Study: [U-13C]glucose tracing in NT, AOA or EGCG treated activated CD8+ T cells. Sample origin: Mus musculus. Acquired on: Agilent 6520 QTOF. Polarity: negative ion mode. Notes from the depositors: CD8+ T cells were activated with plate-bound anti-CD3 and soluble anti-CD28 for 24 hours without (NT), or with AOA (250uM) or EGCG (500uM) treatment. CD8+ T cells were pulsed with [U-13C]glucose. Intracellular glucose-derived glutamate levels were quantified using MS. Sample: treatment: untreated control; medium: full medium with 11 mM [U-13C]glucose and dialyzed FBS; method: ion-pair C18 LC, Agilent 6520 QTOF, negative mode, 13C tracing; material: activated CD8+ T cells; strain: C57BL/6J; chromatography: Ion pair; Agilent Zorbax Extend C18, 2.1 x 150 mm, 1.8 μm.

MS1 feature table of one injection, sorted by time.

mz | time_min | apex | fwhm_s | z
267.072 | 6.74 | 3.9e3 | 4 | 1
349.966 | 6.74 | 2.1e3 | 6 | -
333.122 | 6.74 | 1.3e3 | 4 | -
276.102 | 6.75 | 3.7e3 | 5 | -
154.975 | 6.75 | 1.7e3 | 9 | -
169.984 | 6.75 | 1.3e3 | 6 | -
324.094 | 6.75 | 1.3e3 | 4 | -
234.020 | 6.75 | 3.3e3 | 4 | -
373.953 | 6.76 | 2.4e3 | 6 | -
231.010 | 6.76 | 4.4e3 | 4 | -
491.906 | 6.76 | 2.4e3 | 6 | 1
407.008 | 6.76 | 3.1e3 | 4 | 1
410.018 | 6.76 | 2.4e3 | 4 | -
71.014 | 6.76 | 1.3e3 | 3 | -
513.888 | 6.76 | 1.3e3 | 5 | -
90.047 | 6.77 | 4.4e3 | 3 | -
409.016 | 6.77 | 3.3e3 | 4 | -
294.072 | 6.77 | 2.2e3 | 4 | -
412.027 | 6.77 | 1.3e3 | 3 | -
428.993 | 6.77 | 1.2e3 | 3 | -
117.013 | 6.77 | 4.4e3 | 3 | -
293.069 | 6.77 | 4.2e3 | 3 | -
89.044 | 6.77 | 3.9e3 | 3 | -
118.015 | 6.77 | 2.4e3 | 3 | -
116.019 | 6.77 | 2.0e3 | 3 | -
447.084 | 6.77 | 1.4e3 | 3 | -
444.076 | 6.77 | 1.4e3 | 3 | -
446.082 | 6.77 | 1.3e3 | 3 | -
430.999 | 6.77 | 1.2e3 | 3 | -
114.017 | 6.78 | 3.5e3 | 4 | -
91.050 | 6.78 | 2.3e3 | 3 | -
411.021 | 6.78 | 2.2e3 | 4 | -
393.930 | 6.78 | 1.6e3 | 5 | -
310.085 | 6.78 | 1.3e3 | 4 | -
374.959 | 6.78 | 1.7e3 | 6 | -
445.076 | 6.78 | 1.5e3 | 3 | -
493.914 | 6.78 | 1.2e3 | 6 | -
412.021 | 6.78 | 1.4e3 | 1 | -
256.001 | 6.79 | 2.4e3 | 6 | -
275.091 | 6.79 | 1.5e3 | 2 | -
